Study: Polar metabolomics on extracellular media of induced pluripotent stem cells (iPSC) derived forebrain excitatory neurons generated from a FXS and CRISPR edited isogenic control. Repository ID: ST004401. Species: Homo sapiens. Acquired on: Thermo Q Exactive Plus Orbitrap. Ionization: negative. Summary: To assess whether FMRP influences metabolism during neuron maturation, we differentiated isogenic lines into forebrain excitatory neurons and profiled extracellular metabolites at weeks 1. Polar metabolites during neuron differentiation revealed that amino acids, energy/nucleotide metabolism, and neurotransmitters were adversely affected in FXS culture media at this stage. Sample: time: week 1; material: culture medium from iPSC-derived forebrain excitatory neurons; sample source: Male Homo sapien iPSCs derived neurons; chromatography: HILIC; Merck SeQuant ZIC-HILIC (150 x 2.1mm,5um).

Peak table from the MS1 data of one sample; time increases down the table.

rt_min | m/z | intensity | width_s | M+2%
9.61 | 185.046 | 4.7e4 | 16 | -
9.61 | 637.041 | 4.5e4 | 19 | -
9.61 | 97.003 | 3.9e4 | 15 | -
9.61 | 639.038 | 3.2e4 | 19 | -
9.61 | 97.162 | 3.1e4 | 15 | -
9.63 | 74.023 | 2.5e5 | 19 | -
9.63 | 429.034 | 1.7e5 | 16 | -
9.63 | 83.013 | 6.8e4 | 28 | -
9.63 | 145.013 | 6.8e4 | 31 | -
9.63 | 638.040 | 4.4e4 | 22 | -
9.63 | 144.019 | 4.3e4 | 14 | -
9.63 | 151.039 | 3.6e4 | 12 | -
9.63 | 72.008 | 3.5e4 | 25 | -
9.63 | 263.041 | 3.5e4 | 10 | -
9.64 | 514.958 | 3.1e4 | 17 | -
9.66 | 619.068 | 2.2e5 | 20 | 7
9.66 | 115.002 | 1.9e5 | 16 | -
9.66 | 119.034 | 7.2e4 | 26 | -
9.66 | 170.046 | 5.3e4 | 12 | -
9.66 | 107.049 | 3.8e4 | 6 | -
9.66 | 413.075 | 3.1e4 | 16 | -
9.66 | 450.994 | 7.8e4 | 19 | -
9.66 | 411.024 | 7.1e4 | 15 | -
9.68 | 193.023 | 1.7e5 | 9 | -
9.68 | 129.018 | 1.5e5 | 23 | -
9.68 | 819.117 | 7.4e4 | 16 | -
9.68 | 425.035 | 5.5e4 | 24 | -
9.68 | 189.041 | 3.8e4 | 7 | -
9.68 | 330.095 | 3.5e4 | 15 | -
9.68 | 162.055 | 3.3e4 | 6 | -
9.68 | 604.093 | 2.2e5 | 22 | -
9.68 | 404.124 | 4.0e4 | 28 | -
9.70 | 841.111 | 1.4e5 | 22 | -
9.70 | 411.065 | 1.2e5 | 28 | -
9.70 | 182.996 | 1.1e5 | 12 | -
9.70 | 212.949 | 6.7e4 | 19 | -
9.70 | 111.008 | 6.7e4 | 26 | -
9.70 | 411.036 | 5.0e4 | 17 | -
9.70 | 265.148 | 3.8e4 | 22 | -
9.70 | 193.005 | 3.5e4 | 7 | -
9.70 | 213.186 | 3.3e4 | 7 | -
9.73 | 193.042 | 1.9e5 | 10 | -
9.73 | 90.026 | 4.4e4 | 39 | -
9.73 | 391.050 | 3.9e4 | 23 | -
9.73 | 140.071 | 3.8e4 | 23 | -
9.73 | 164.027 | 3.7e4 | 19 | -
9.75 | 154.983 | 5.9e4 | 33 | -
9.75 | 135.944 | 5.2e4 | 83 | -
9.75 | 842.113 | 4.2e4 | 12 | -
9.78 | 297.009 | 1.9e5 | 29 | -
9.78 | 381.085 | 5.7e4 | 8 | -
9.80 | 280.068 | 1.7e5 | 9 | -
9.80 | 374.987 | 8.2e4 | 28 | -
9.80 | 242.105 | 5.4e4 | 9 | -
9.80 | 193.060 | 3.7e4 | 9 | -
9.80 | 408.970 | 3.6e4 | 10 | -
9.80 | 118.965 | 3.4e4 | 12 | -
9.80 | 158.054 | 3.3e4 | 9 | -
9.80 | 312.995 | 3.1e4 | 15 | -
9.85 | 197.082 | 4.0e4 | 25 | -
9.85 | 125.023 | 3.4e4 | 13 | -
9.85 | 406.903 | 3.3e4 | 7 | 12
9.87 | 370.087 | 6.9e4 | 10 | -
9.87 | 349.039 | 3.9e4 | 9 | -
9.87 | 168.975 | 3.2e4 | 7 | -
9.88 | 278.013 | 1.3e5 | 7 | -
9.90 | 121.028 | 1.9e5 | 32 | -
9.90 | 201.089 | 3.1e4 | 17 | -
9.90 | 94.040 | 3.0e4 | 19 | -
9.92 | 131.090 | 2.5e5 | 20 | -
9.92 | 74.023 | 2.1e5 | 36 | -
9.92 | 211.097 | 3.8e4 | 60 | -
9.92 | 112.984 | 3.6e4 | 22 | -
9.92 | 100.003 | 3.3e4 | 19 | -
9.95 | 74.992 | 1.7e5 | 48 | -
9.95 | 154.946 | 1.1e5 | 23 | -
9.95 | 112.050 | 3.2e4 | 45 | -
9.97 | 93.045 | 5.6e4 | 60 | -
9.97 | 192.051 | 3.3e4 | 13 | -
9.99 | 188.093 | 3.2e4 | 12 | -
10.02 | 148.961 | 6.0e4 | 54 | -
10.02 | 176.082 | 5.7e4 | 65 | -
10.02 | 147.055 | 3.4e4 | 17 | -
10.02 | 210.019 | 3.1e4 | 23 | -
10.02 | 158.054 | 3.0e4 | 10 | -
10.04 | 134.046 | 2.5e5 | 9 | -
10.04 | 81.044 | 2.2e5 | 38 | -
10.04 | 94.003 | 6.7e4 | 20 | -
10.04 | 110.071 | 4.9e4 | 45 | -
10.04 | 132.983 | 4.6e4 | 54 | -
10.04 | 216.036 | 4.3e4 | 35 | -
10.04 | 190.062 | 4.1e4 | 20 | -
10.04 | 104.024 | 3.4e4 | 19 | -
10.04 | 75.993 | 3.3e4 | 14 | -
10.04 | 187.097 | 3.0e4 | 45 | -
10.04 | 182.056 | 3.0e4 | 17 | -
10.07 | 121.028 | 1.9e5 | 16 | -
10.07 | 98.035 | 4.1e4 | 51 | -
10.07 | 222.915 | 5.9e4 | 54 | -
10.09 | 176.043 | 1.3e5 | 35 | -
10.09 | 167.107 | 3.3e4 | 22 | -
10.09 | 236.105 | 3.2e4 | 41 | -
10.09 | 219.088 | 3.1e4 | 17 | -
10.12 | 156.942 | 1.1e5 | 52 | -
10.12 | 220.101 | 3.3e4 | 3 | -
10.14 | 335.158 | 1.7e5 | 12 | -
10.14 | 215.115 | 3.6e4 | 12 | -
10.16 | 187.108 | 5.7e4 | 14 | -
10.16 | 160.081 | 3.0e4 | 19 | -
10.19 | 134.046 | 2.6e5 | 7 | -
10.19 | 307.151 | 2.1e5 | 13 | 1
10.19 | 74.992 | 1.6e5 | 14 | -
10.19 | 122.966 | 5.0e4 | 60 | -
10.19 | 91.039 | 3.5e4 | 14 | -
10.21 | 126.935 | 2.7e5 | 4 | -
10.21 | 230.105 | 7.6e4 | 3 | -
10.21 | 148.062 | 6.7e4 | 23 | -
10.21 | 219.088 | 4.7e4 | 31 | -
10.21 | 165.074 | 4.2e4 | 14 | -
10.21 | 220.084 | 3.2e4 | 6 | -
10.21 | 227.105 | 3.2e4 | 9 | -
10.21 | 141.030 | 3.0e4 | 14 | -
10.24 | 251.097 | 1.5e5 | 24 | -
10.24 | 239.040 | 4.2e4 | 29 | -
10.24 | 349.137 | 3.1e4 | 10 | -
10.28 | 264.101 | 9.9e4 | 35 | -
10.28 | 108.032 | 3.3e4 | 20 | -
10.28 | 207.088 | 3.3e4 | 13 | -
10.28 | 218.068 | 3.2e4 | 13 | -
10.28 | 170.081 | 3.1e4 | 49 | -
10.31 | 163.039 | 3.5e4 | 38 | -
10.31 | 173.957 | 3.5e4 | 48 | -
10.31 | 176.941 | 3.4e4 | 45 | -
10.31 | 425.081 | 1.1e5 | 13 | -
10.33 | 233.087 | 1.1e5 | 35 | -
10.33 | 265.093 | 4.0e4 | 26 | -
10.36 | 154.946 | 1.1e5 | 35 | -
10.36 | 254.926 | 3.3e4 | 25 | -
10.41 | 117.020 | 9.7e4 | 23 | -
10.41 | 134.071 | 8.4e4 | 45 | -
10.41 | 94.040 | 5.6e4 | 13 | -
10.41 | 176.057 | 5.5e4 | 25 | -
10.41 | 182.046 | 5.2e4 | 19 | -
10.41 | 90.932 | 4.7e4 | 71 | -
10.41 | 252.101 | 4.6e4 | 39 | -
10.41 | 174.041 | 4.1e4 | 6 | -
10.41 | 170.046 | 4.1e4 | 9 | -
10.41 | 197.083 | 3.9e4 | 23 | -
10.41 | 240.871 | 3.6e4 | 42 | -
10.41 | 164.065 | 3.4e4 | 16 | -
10.41 | 153.066 | 3.4e4 | 6 | -
10.41 | 79.029 | 3.3e4 | 29 | -
10.41 | 115.014 | 3.2e4 | 6 | -
10.41 | 117.045 | 3.1e4 | 17 | -
10.41 | 268.096 | 3.1e4 | 5 | -
10.41 | 100.003 | 3.1e4 | 15 | -
10.41 | 168.049 | 3.1e4 | 33 | -
10.41 | 123.030 | 3.0e4 | 12 | -
10.41 | 206.068 | 3.0e4 | 6 | -
10.41 | 186.067 | 3.0e4 | 22 | -
10.43 | 128.034 | 2.1e5 | 41 | -
10.43 | 140.965 | 6.2e4 | 58 | -
10.43 | 188.954 | 4.4e4 | 38 | -
10.43 | 104.024 | 4.2e4 | 20 | -
10.43 | 122.071 | 3.1e4 | 6 | -
10.43 | 462.115 | 3.7e4 | 10 | -
10.45 | 134.046 | 2.5e5 | 4 | -
10.45 | 246.930 | 4.1e4 | 55 | -
10.45 | 158.943 | 3.4e4 | 32 | -
10.48 | 440.133 | 2.6e5 | 12 | -
10.48 | 219.562 | 1.8e5 | 13 | -
10.48 | 180.957 | 8.9e4 | 57 | -
10.48 | 352.089 | 4.5e4 | 10 | -
10.48 | 115.029 | 3.1e4 | 6 | -
10.48 | 189.041 | 3.0e4 | 10 | -
10.48 | 174.954 | 3.0e4 | 12 | -
10.48 | 213.186 | 3.0e4 | 7 | -
10.50 | 199.969 | 1.5e5 | 17 | -
10.50 | 162.959 | 1.2e5 | 58 | -
10.53 | 78.958 | 1.5e5 | 38 | -
10.53 | 196.935 | 4.9e4 | 52 | -
10.53 | 220.064 | 4.6e4 | 10 | -
10.53 | 190.062 | 3.9e4 | 23 | -
10.53 | 152.926 | 3.0e4 | 10 | -
10.55 | 74.023 | 1.8e5 | 95 | -
10.55 | 146.965 | 6.0e4 | 35 | -
10.55 | 262.908 | 4.8e4 | 49 | -
10.55 | 76.990 | 3.4e4 | 47 | -
10.58 | 228.932 | 6.4e4 | 54 | -
10.58 | 146.046 | 3.4e4 | 7 | -
10.58 | 136.039 | 3.0e4 | 42 | -
10.60 | 134.046 | 2.3e5 | 12 | -
10.60 | 119.035 | 3.7e4 | 9 | -
10.60 | 84.019 | 3.4e4 | 13 | -
10.62 | 321.131 | 5.6e4 | 20 | -
10.62 | 192.919 | 3.2e4 | 45 | -
10.65 | 134.071 | 6.2e4 | 9 | -
10.65 | 78.966 | 3.3e4 | 13 | -
10.65 | 149.054 | 3.0e4 | 13 | -
10.72 | 78.958 | 1.6e5 | 17 | -
10.72 | 117.055 | 3.0e4 | 10 | -
10.75 | 74.992 | 1.7e5 | 45 | -
10.75 | 151.039 | 3.6e4 | 70 | -
10.75 | 136.949 | 3.5e4 | 31 | -
10.79 | 194.905 | 1.1e5 | 32 | -
10.79 | 276.973 | 5.9e4 | 13 | -
10.79 | 126.019 | 4.4e4 | 13 | -
10.79 | 103.002 | 3.3e4 | 13 | -
10.82 | 96.968 | 2.6e5 | 55 | -
10.82 | 134.046 | 2.4e5 | 17 | -
10.82 | 94.003 | 9.5e4 | 12 | -
10.82 | 258.882 | 3.1e4 | 6 | -
10.82 | 237.871 | 3.0e4 | 38 | -
10.84 | 88.987 | 1.4e5 | 10 | -
10.84 | 158.934 | 1.0e5 | 10 | -
10.84 | 139.006 | 4.0e4 | 12 | -
10.84 | 224.906 | 3.9e4 | 7 | -
10.84 | 265.148 | 3.6e4 | 11 | -
10.84 | 238.870 | 3.4e4 | 11 | -
10.84 | 374.941 | 3.0e4 | 12 | -
10.84 | 216.918 | 3.0e4 | 7 | -
10.87 | 93.008 | 2.8e5 | 13 | -
10.87 | 189.077 | 2.7e5 | 13 | -
10.87 | 198.078 | 2.7e5 | 15 | -
10.87 | 124.050 | 2.5e5 | 13 | -
10.87 | 149.046 | 2.5e5 | 10 | -
10.87 | 202.073 | 2.4e5 | 12 | -
10.87 | 184.062 | 2.1e5 | 10 | -
10.87 | 177.077 | 2.1e5 | 15 | -
10.87 | 146.035 | 2.1e5 | 12 | -
10.87 | 116.024 | 1.9e5 | 10 | -
10.87 | 158.046 | 1.7e5 | 10 | -
10.87 | 214.073 | 1.7e5 | 12 | -
10.87 | 117.020 | 1.6e5 | 10 | -
10.87 | 213.089 | 1.5e5 | 36 | -
10.87 | 225.089 | 1.5e5 | 4 | -
10.87 | 174.066 | 1.3e5 | 15 | -
10.87 | 183.067 | 1.3e5 | 15 | -
10.87 | 228.089 | 1.3e5 | 8 | -
10.87 | 211.073 | 1.2e5 | 7 | -
10.87 | 252.915 | 1.2e5 | 6 | -
10.87 | 169.051 | 1.2e5 | 7 | -
10.87 | 156.056 | 1.2e5 | 13 | -
10.87 | 120.019 | 1.2e5 | 13 | -
10.87 | 135.030 | 1.1e5 | 15 | -
10.87 | 158.035 | 1.1e5 | 10 | -
10.87 | 147.030 | 1.1e5 | 26 | -
10.87 | 119.060 | 1.1e5 | 15 | -
10.87 | 199.062 | 1.1e5 | 9 | -
10.87 | 89.013 | 1.1e5 | 13 | -
10.87 | 161.082 | 1.0e5 | 13 | -
10.87 | 200.057 | 1.0e5 | 10 | -
10.87 | 200.094 | 1.0e5 | 13 | -
10.87 | 134.071 | 1.0e5 | 20 | -
10.87 | 143.035 | 1.0e5 | 9 | -
10.87 | 178.061 | 9.6e4 | 10 | -
10.87 | 155.035 | 9.5e4 | 10 | -
10.87 | 142.040 | 9.4e4 | 9 | -
10.87 | 241.084 | 9.3e4 | 3 | -
10.87 | 135.067 | 9.1e4 | 15 | -
10.87 | 237.089 | 8.9e4 | 9 | -
10.87 | 243.100 | 8.6e4 | 4 | -
10.87 | 170.046 | 8.0e4 | 12 | -
10.87 | 226.073 | 8.0e4 | 4 | -
10.87 | 140.046 | 7.6e4 | 12 | -
10.87 | 240.089 | 7.5e4 | 5 | -
10.87 | 176.046 | 7.1e4 | 9 | -
10.87 | 230.105 | 7.1e4 | 9 | -
10.87 | 182.046 | 7.1e4 | 12 | -
10.87 | 172.051 | 7.1e4 | 22 | -
10.87 | 242.105 | 6.9e4 | 5 | -
10.87 | 239.105 | 6.9e4 | 4 | -
10.87 | 188.093 | 6.9e4 | 9 | -
10.87 | 162.030 | 6.8e4 | 13 | -
10.87 | 203.057 | 6.8e4 | 22 | -
10.87 | 135.019 | 6.8e4 | 15 | -
10.87 | 190.062 | 6.5e4 | 16 | -
10.87 | 115.029 | 6.5e4 | 7 | -
10.87 | 219.088 | 6.4e4 | 6 | -
10.87 | 176.057 | 6.3e4 | 9 | -
10.87 | 223.073 | 6.2e4 | 5 | -
10.87 | 137.046 | 6.1e4 | 10 | -
10.87 | 229.084 | 5.9e4 | 5 | -
10.87 | 217.073 | 5.7e4 | 15 | -
10.87 | 117.045 | 5.7e4 | 9 | -
10.87 | 185.046 | 5.6e4 | 12 | -
10.87 | 79.029 | 5.6e4 | 9 | -
10.87 | 224.094 | 5.6e4 | 5 | -
10.87 | 267.100 | 5.5e4 | 3 | -
10.87 | 189.041 | 5.4e4 | 7 | -
10.87 | 251.105 | 5.3e4 | 4 | -
10.87 | 177.041 | 5.3e4 | 13 | -
10.87 | 218.068 | 5.3e4 | 10 | -
10.87 | 192.909 | 5.1e4 | 10 | -
10.87 | 218.104 | 5.1e4 | 9 | -
10.87 | 201.089 | 5.0e4 | 7 | -
10.87 | 94.040 | 5.0e4 | 7 | -
10.87 | 144.019 | 4.9e4 | 7 | -
10.87 | 146.046 | 4.9e4 | 7 | -
10.87 | 230.068 | 4.8e4 | 9 | -
10.87 | 227.105 | 4.8e4 | 4 | -
10.87 | 215.068 | 4.8e4 | 6 | -
10.87 | 164.065 | 4.8e4 | 12 | -
10.87 | 253.084 | 4.8e4 | 13 | -
10.87 | 187.073 | 4.7e4 | 9 | -
10.87 | 147.055 | 4.7e4 | 41 | -
10.87 | 257.116 | 4.5e4 | 8 | -
10.87 | 244.084 | 4.3e4 | 4 | -
10.87 | 119.035 | 4.3e4 | 7 | -
10.87 | 180.077 | 4.1e4 | 16 | -
10.87 | 222.078 | 3.9e4 | 6 | -
10.87 | 149.082 | 3.9e4 | 6 | -
10.87 | 192.077 | 3.9e4 | 7 | -
10.87 | 207.088 | 3.8e4 | 9 | -
10.87 | 249.089 | 3.8e4 | 6 | -
10.87 | 254.105 | 3.7e4 | 6 | -
10.87 | 269.116 | 3.7e4 | 9 | -
10.87 | 188.082 | 3.6e4 | 7 | -
10.87 | 227.068 | 3.6e4 | 6 | -
10.87 | 214.109 | 3.6e4 | 9 | -
10.87 | 266.116 | 3.5e4 | 8 | -
10.87 | 238.085 | 3.4e4 | 5 | -
10.87 | 195.067 | 3.3e4 | 6 | -
10.87 | 174.041 | 3.3e4 | 6 | -
10.87 | 281.115 | 3.2e4 | 6 | -
10.87 | 178.073 | 3.2e4 | 10 | -
10.87 | 234.100 | 3.2e4 | 3 | -
10.87 | 270.111 | 3.2e4 | 4 | -
10.87 | 220.084 | 3.2e4 | 7 | -
10.87 | 253.121 | 3.2e4 | 6 | -
10.87 | 240.100 | 3.1e4 | 6 | -
10.87 | 268.096 | 3.1e4 | 7 | -
10.87 | 239.068 | 3.0e4 | 9 | -
10.87 | 229.073 | 3.0e4 | 13 | -
10.87 | 285.111 | 3.0e4 | 4 | -
10.87 | 332.969 | 7.6e4 | 6 | -
10.87 | 246.100 | 3.4e4 | 9 | -
10.89 | 82.040 | 2.2e5 | 15 | -
10.89 | 110.035 | 2.1e5 | 12 | -
10.89 | 138.066 | 1.6e5 | 13 | -
10.89 | 152.045 | 1.1e5 | 13 | -
10.89 | 79.956 | 9.9e4 | 6 | -
10.89 | 152.917 | 9.6e4 | 26 | -
10.89 | 160.062 | 9.1e4 | 10 | -
10.89 | 96.055 | 8.5e4 | 13 | -
10.89 | 151.061 | 6.6e4 | 19 | -
10.89 | 191.019 | 5.5e4 | 6 | -
10.89 | 98.035 | 5.2e4 | 22 | -
10.89 | 108.032 | 4.7e4 | 9 | -
10.89 | 115.050 | 4.3e4 | 76 | -
10.89 | 153.030 | 3.8e4 | 7 | -
10.89 | 141.030 | 3.4e4 | 7 | -
10.89 | 121.003 | 3.0e4 | 7 | -
10.90 | 352.959 | 2.2e5 | 8 | 2
10.90 | 260.873 | 3.3e4 | 9 | -
10.92 | 72.008 | 3.5e4 | 20 | -
10.94 | 96.955 | 2.4e5 | 10 | -
10.94 | 138.970 | 1.7e5 | 18 | -
10.94 | 122.975 | 5.1e4 | 52 | -
10.94 | 434.826 | 3.0e4 | 13 | -
10.94 | 554.763 | 3.0e4 | 15 | -
10.96 | 96.963 | 2.5e5 | 13 | -
10.96 | 87.044 | 2.3e5 | 112 | -
10.96 | 194.917 | 8.5e4 | 13 | -
10.96 | 314.877 | 5.2e4 | 13 | -
10.96 | 336.847 | 3.4e4 | 18 | -
10.96 | 308.048 | 3.3e4 | 22 | -
10.99 | 111.019 | 2.7e5 | 32 | -
10.99 | 236.884 | 1.9e5 | 10 | -
10.99 | 195.926 | 1.8e5 | 13 | -
10.99 | 254.894 | 1.1e5 | 10 | -
10.99 | 76.003 | 9.3e4 | 4 | -
10.99 | 117.019 | 7.6e4 | 12 | -
10.99 | 102.018 | 3.2e4 | 10 | -
10.99 | 314.865 | 1.9e5 | 13 | -
11.01 | 176.916 | 2.1e5 | 13 | -
11.01 | 79.956 | 1.6e5 | 12 | -
11.01 | 434.814 | 1.1e5 | 13 | -
11.01 | 456.809 | 9.3e4 | 16 | -
11.01 | 450.791 | 8.7e4 | 13 | -
11.01 | 146.054 | 8.6e4 | 13 | -
11.01 | 158.071 | 7.6e4 | 12 | -
11.01 | 104.024 | 7.2e4 | 6 | -
11.01 | 199.073 | 7.1e4 | 25 | -
11.01 | 177.041 | 6.0e4 | 39 | -
11.01 | 137.046 | 5.9e4 | 13 | -
11.01 | 79.029 | 5.4e4 | 39 | -
11.01 | 215.093 | 5.4e4 | 39 | -
11.01 | 149.035 | 5.2e4 | 28 | -
11.01 | 165.041 | 4.9e4 | 74 | -
11.01 | 338.855 | 4.8e4 | 13 | -
11.01 | 197.083 | 4.7e4 | 19 | -
11.01 | 94.040 | 4.2e4 | 61 | -
11.01 | 123.030 | 4.1e4 | 13 | -
11.01 | 153.030 | 4.0e4 | 64 | -
11.01 | 141.030 | 4.0e4 | 9 | -
11.01 | 172.070 | 3.8e4 | 6 | -
11.01 | 100.003 | 3.5e4 | 20 | -
11.01 | 146.046 | 3.5e4 | 6 | -
11.01 | 126.030 | 3.5e4 | 9 | -
